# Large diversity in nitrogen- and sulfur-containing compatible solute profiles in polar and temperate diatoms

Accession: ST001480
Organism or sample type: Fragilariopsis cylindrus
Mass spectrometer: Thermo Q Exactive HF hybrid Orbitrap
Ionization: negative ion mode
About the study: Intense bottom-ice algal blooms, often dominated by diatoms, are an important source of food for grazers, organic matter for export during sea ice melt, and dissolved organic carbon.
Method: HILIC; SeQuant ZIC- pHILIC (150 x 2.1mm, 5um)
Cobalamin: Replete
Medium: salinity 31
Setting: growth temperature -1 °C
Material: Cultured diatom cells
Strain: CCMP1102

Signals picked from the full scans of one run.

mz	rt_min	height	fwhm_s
60.967	7.10	9.1e5	15
61.001	7.13	8.5e5	7
61.987	7.17	3.3e6	6
106.040	7.20	1.1e7	4
83.024	7.20	2.7e6	4
109.040	7.20	1.9e6	4
107.035	7.20	1.9e6	4
91.029	7.20	1.4e6	4
82.040	7.20	1.2e6	4
65.013	7.20	1.2e6	7
132.056	7.20	1.0e6	4
145.051	7.20	9.3e5	6
92.024	7.20	8.5e5	6
130.086	7.26	1.9e6	14
61.987	7.29	3.6e6	8
60.983	7.42	1.2e6	8
182.824	7.46	8.9e5	27
61.001	7.49	1.2e6	64
60.983	7.59	9.4e5	10
60.967	7.62	8.8e5	5
148.043	7.65	1.2e6	46
61.987	7.66	3.4e6	14
128.034	7.68	1.5e6	51
60.008	7.74	1.8e6	235
130.086	7.74	1.3e6	23
60.983	7.78	8.6e5	13
248.973	7.80	5.6e7	396
106.040	7.80	6.0e6	4
124.990	7.80	4.6e6	4
107.035	7.80	2.2e6	3
134.894	7.80	2.2e6	68
132.056	7.80	1.8e6	3
61.987	7.83	3.2e6	5
61.987	7.89	3.3e6	5
61.000	7.93	7.8e5	29
98.966	7.95	1.1e6	23
152.048	7.98	1.4e6	18
124.990	8.02	1.2e6	14
203.082	8.11	1.3e6	27
208.934	8.13	9.1e5	18
94.924	8.19	1.2e6	48
92.927	8.20	1.6e6	23
107.035	8.39	1.0e6	16
61.987	8.40	2.0e6	5
92.927	8.40	1.3e6	5
61.987	8.46	1.9e6	5
124.990	8.53	2.0e7	4
243.062	8.65	8.6e5	15
107.035	8.67	9.1e5	6
124.990	8.79	1.4e6	27
83.024	8.84	9.6e5	10
61.987	8.86	2.1e6	14
61.987	8.90	2.1e6	9
152.995	8.92	4.5e7	12
78.958	8.92	9.1e5	12
94.924	9.01	8.9e5	20
72.942	9.24	1.1e6	36
70.945	9.25	1.2e6	35
130.888	9.27	2.5e6	15
128.891	9.27	2.2e6	15
92.927	9.28	1.4e6	56
96.969	9.30	5.1e6	88
98.966	9.30	1.9e6	85
61.987	9.31	2.4e6	14
216.043	9.31	1.2e6	8
94.924	9.31	1.1e6	18
167.012	9.33	3.1e7	12
208.934	9.33	9.2e5	8
180.066	9.34	9.0e6	14
163.024	9.36	2.9e6	11
103.003	9.36	1.0e6	10
129.018	9.37	1.8e7	10
106.040	9.37	6.6e6	22
85.028	9.37	1.7e6	11
107.035	9.37	1.6e6	16
132.056	9.37	1.1e6	16
224.972	9.37	7.8e5	8
191.019	9.39	9.5e6	11
165.040	9.39	1.5e6	12
124.990	9.39	8.2e5	8
216.088	9.39	7.5e5	7
134.894	9.40	1.7e6	14
83.024	9.40	1.4e6	24
136.032	9.40	1.3e6	19
145.051	9.40	8.9e5	7
383.047	9.40	8.7e5	5
61.987	9.45	2.6e6	5
114.055	9.48	1.0e7	12
60.983	9.48	1.1e6	12
135.029	9.49	2.8e7	18
109.040	9.49	1.0e6	21
61.987	9.54	3.0e6	11
60.967	9.66	9.9e5	3
166.054	9.69	8.9e5	29
60.983	9.71	1.1e6	18
61.001	9.74	1.1e6	10
124.990	9.75	3.2e6	4
126.002	9.78	1.0e6	3
271.004	9.78	8.7e5	6
109.040	9.80	7.7e5	9
60.983	9.83	1.1e6	9
245.043	9.89	8.8e6	11
115.003	9.89	1.6e6	14
61.000	9.89	1.2e6	30
125.006	9.92	1.1e6	15
124.006	9.95	1.4e8	15
249.022	9.95	5.1e6	13
79.956	9.95	4.3e6	15
65.013	9.97	9.6e5	7
145.051	9.97	8.0e5	6
175.061	9.98	9.8e5	16
278.151	10.00	2.4e6	16
128.032	10.07	8.9e5	13
288.157	10.09	1.7e6	15
195.051	10.13	4.0e6	13
106.040	10.16	8.3e6	4
83.024	10.16	2.8e6	4
109.040	10.16	1.9e6	4
91.029	10.16	1.3e6	4
92.024	10.16	8.4e5	4
82.040	10.16	8.0e5	4
145.051	10.16	7.6e5	3
68.013	10.16	7.5e5	4
60.983	10.18	1.3e6	25
165.040	10.19	2.1e6	12
244.167	10.24	1.2e7	11
118.050	10.28	5.0e6	13
132.056	10.28	8.4e5	7
60.983	10.31	1.1e6	8
124.006	10.34	4.4e7	4
61.987	10.34	6.2e6	4
96.969	10.34	2.6e6	4
107.035	10.34	1.7e6	12
114.055	10.34	1.1e6	4
172.957	10.34	9.3e5	4
61.987	10.41	2.6e6	4
83.024	10.41	1.2e6	13
60.983	10.41	1.2e6	7
253.093	10.47	1.1e6	12
60.967	10.47	1.0e6	5
165.019	10.52	5.0e6	14
121.028	10.54	2.0e6	13
106.040	10.55	4.5e6	7
241.012	10.55	2.0e6	10
60.983	10.57	1.0e6	10
61.017	10.61	7.8e5	15
60.967	10.63	1.0e6	7
276.139	10.64	9.9e5	12
154.947	10.66	3.4e6	20
172.957	10.67	6.9e6	21
106.040	10.67	6.3e6	6
107.035	10.67	2.1e6	6
61.001	10.67	1.2e6	34
91.029	10.67	1.0e6	6
76.969	10.69	3.9e6	26
95.979	10.69	1.5e6	24
109.040	10.69	1.1e6	6
173.957	10.69	8.7e5	17
65.013	10.69	7.6e5	5
145.051	10.69	7.6e5	6
436.089	10.71	2.0e6	12
96.976	10.71	1.0e6	11
154.061	10.71	9.1e5	17
232.925	10.71	7.8e5	17
94.979	10.72	2.8e7	26
61.987	10.72	3.9e6	18
132.056	10.72	1.3e6	7
262.123	10.74	2.3e7	14
155.058	10.74	1.8e6	19
60.983	10.75	1.1e6	14
60.983	10.80	1.2e6	5
213.078	10.84	4.8e6	730
60.008	10.84	2.1e6	512
60.983	10.90	1.1e6	8
131.045	10.93	3.4e6	14
61.987	10.95	4.2e6	17
88.039	10.96	4.9e6	12
132.066	11.01	1.5e6	11
230.151	11.04	9.0e6	13
145.061	11.05	1.2e7	14
61.987	11.05	3.4e6	4
118.050	11.07	2.4e6	15
60.967	11.08	7.6e5	4
127.050	11.10	1.0e6	13
188.056	11.11	2.6e6	12
191.019	11.13	1.1e6	29
60.982	11.14	9.9e5	5
129.018	11.14	9.4e5	41
106.040	11.17	6.8e6	10
109.040	11.17	1.5e6	11
91.029	11.17	1.2e6	10
145.051	11.17	8.9e5	8
107.035	11.22	1.7e6	10
132.056	11.22	1.1e6	17
61.001	11.23	1.0e6	5
164.071	11.31	1.6e6	13
60.983	11.32	1.2e6	20
104.034	11.34	1.6e6	9
61.987	11.35	2.7e6	38
351.041	11.37	1.8e6	19
346.056	11.38	2.1e6	17
344.006	11.40	1.0e6	11
317.055	11.47	4.9e7	12
61.000	11.49	1.4e6	85
60.984	11.49	8.3e5	6
315.069	11.50	8.7e5	16
168.027	11.52	1.2e6	19
146.045	11.53	1.1e8	14
61.001	11.53	1.4e6	4
128.034	11.55	1.7e7	14
102.055	11.55	1.4e7	14
171.006	11.55	9.0e5	11
315.081	11.56	1.0e6	17
60.983	11.58	1.3e6	14
109.040	11.61	2.2e6	5
83.024	11.61	1.8e6	4
65.013	11.61	1.3e6	6
92.024	11.61	7.8e5	5
106.040	11.70	9.1e6	8
107.035	11.70	3.1e6	4
132.056	11.70	1.7e6	4
91.029	11.70	1.4e6	4
60.983	11.70	1.1e6	7
61.001	11.70	1.1e6	8
145.051	11.70	1.1e6	5
121.051	11.70	8.6e5	8
120.056	11.70	8.4e5	4
118.040	11.70	8.0e5	3
88.039	11.74	3.2e6	15
132.029	11.76	2.8e7	14
486.187	11.79	2.3e6	10
353.149	11.82	4.6e6	12
171.015	11.87	1.5e6	12
60.983	11.87	1.3e6	8
147.029	11.87	1.2e6	16
61.001	11.87	1.0e6	4
121.043	11.90	8.3e6	11
145.013	11.90	6.8e6	11
117.018	11.90	2.8e6	11
101.023	11.90	2.3e6	10
106.040	11.93	8.3e6	17
83.024	11.93	1.6e6	10
91.029	11.93	1.3e6	17
132.056	11.93	1.1e6	11
60.967	11.94	1.2e6	5
60.983	11.99	1.3e6	17
294.146	12.00	2.9e6	15
145.051	12.05	1.1e6	6
120.056	12.05	8.2e5	6
107.035	12.08	2.5e6	17
109.040	12.08	2.4e6	6
65.013	12.08	1.4e6	4
136.051	12.08	8.9e5	5
92.024	12.08	7.7e5	5
109.040	12.16	2.1e6	6
60.967	12.16	1.1e6	4
61.017	12.18	7.5e5	6
61.987	12.22	3.4e6	21
193.071	12.24	7.2e6	13
165.019	12.24	2.7e6	13
323.029	12.24	1.3e6	14
175.061	12.24	9.2e5	11
60.967	12.30	9.8e5	10
61.987	12.34	3.0e6	4
132.056	12.34	1.3e6	13
60.983	12.38	1.2e6	21
74.993	12.38	9.6e5	102
107.035	12.40	2.2e6	13
118.040	12.40	8.2e5	4
131.035	12.40	7.8e5	6
133.013	12.50	1.1e7	12
278.118	12.50	1.4e6	12
61.001	12.50	1.2e6	12
115.003	12.51	8.0e5	12
106.040	12.64	7.7e6	4
65.013	12.64	1.8e6	5
92.024	12.64	9.0e5	5
353.149	12.65	4.9e6	12
416.145	12.65	1.1e6	11
61.002	12.67	8.6e5	5
60.983	12.70	1.1e6	12
146.045	12.78	1.4e6	4
246.146	12.83	1.2e6	21
60.984	12.86	1.2e6	13
83.024	12.90	2.2e6	4
65.013	12.90	1.4e6	6
96.959	12.90	1.3e6	24
61.000	12.90	1.1e6	13
145.051	12.90	1.1e6	4
92.024	12.90	9.9e5	5
68.013	12.90	8.5e5	5
171.991	12.97	9.8e5	11
146.045	12.98	7.5e5	6
60.967	13.00	1.1e6	14
61.017	13.00	7.8e5	6
116.927	13.03	7.9e5	25
302.147	13.08	1.1e6	11
61.987	13.11	2.5e6	35
65.013	13.11	8.6e5	15
60.983	13.14	1.3e6	17
273.157	13.14	1.1e6	13
60.984	13.14	7.8e5	5
107.035	13.18	2.4e6	20
106.040	13.20	6.4e6	21
260.125	13.21	1.8e6	12
301.163	13.23	1.1e7	14
109.040	13.23	2.2e6	17
357.109	13.24	8.4e5	18
259.141	13.26	2.0e7	14
140.976	13.34	1.1e7	9
61.000	13.34	7.6e5	6
95.983	13.35	7.3e6	9
259.023	13.41	1.1e6	9
60.983	13.52	1.2e6	30
97.008	13.52	1.0e6	12
60.967	13.54	1.3e6	9
194.927	13.55	2.2e8	15
195.926	13.55	3.6e6	15
176.916	13.55	2.5e6	15
61.000	13.55	1.4e6	33
330.842	13.55	1.2e6	13
174.937	13.55	1.1e6	23
97.206	13.55	1.1e6	13
216.897	13.55	1.1e6	20
96.713	13.55	1.0e6	13
96.959	13.57	1.4e9	15
292.895	13.57	9.2e5	7
97.958	13.58	1.1e7	15
79.956	13.60	6.2e6	14
314.865	13.60	4.1e6	16
96.941	13.60	2.0e6	16
196.931	13.61	3.5e6	15
216.909	13.61	3.5e6	19
176.997	13.61	9.5e5	13
96.976	13.67	1.5e6	7
136.939	13.67	1.2e6	28
106.040	13.69	1.0e7	4
107.035	13.69	3.8e6	4
109.040	13.69	2.2e6	4
132.056	13.69	1.5e6	4
145.051	13.69	1.5e6	6
91.029	13.69	1.4e6	8
105.045	13.69	8.6e5	8
65.013	13.69	8.0e5	7
131.035	13.69	7.4e5	8
128.034	13.71	1.8e6	22
60.983	13.72	1.4e6	18
61.995	13.74	1.1e7	730
60.992	13.75	6.9e8	730
118.941	13.75	1.2e6	29
106.040	13.82	9.4e6	3
107.035	13.82	2.7e6	4
83.024	13.82	2.4e6	4
109.040	13.82	2.3e6	4
145.051	13.82	1.7e6	4
91.029	13.82	1.5e6	4
65.013	13.82	1.3e6	4
136.051	13.82	9.3e5	5
68.013	13.82	8.7e5	8
82.029	13.82	8.1e5	4
122.035	13.82	7.7e5	5
92.024	13.82	7.4e5	4
88.987	13.85	3.6e6	16
60.983	13.89	1.2e6	11
165.040	13.91	9.5e5	29
191.019	13.97	1.6e7	14
111.008	13.97	1.4e6	9
212.989	13.97	8.1e5	14
132.056	14.00	1.1e6	26
106.040	14.02	5.1e6	13
60.983	14.02	1.2e6	3
98.963	14.02	8.7e5	4
194.927	14.03	8.5e6	3
60.967	14.19	8.9e5	6
83.024	14.21	2.6e6	4
91.029	14.21	1.2e6	13
65.013	14.21	9.4e5	6
68.013	14.21	8.9e5	5
60.983	14.25	1.1e6	6
194.927	14.31	2.8e6	5
60.983	14.31	1.1e6	6
61.000	14.35	1.3e6	37
60.983	14.44	8.4e5	15
96.959	14.45	9.9e7	4
98.955	14.45	4.3e6	4
194.927	14.45	2.9e6	7
106.040	14.53	9.9e6	16
65.013	14.53	1.8e6	6
145.051	14.53	1.4e6	9
148.051	14.53	1.1e6	8
68.013	14.53	1.0e6	14
92.024	14.53	9.8e5	14
66.009	14.53	9.5e5	9
163.062	14.53	8.7e5	9
136.051	14.53	8.3e5	9
131.035	14.53	8.2e5	9
122.035	14.53	8.2e5	9
90.970	14.53	7.6e5	55
60.983	14.57	1.3e6	25
194.927	14.66	8.4e6	5
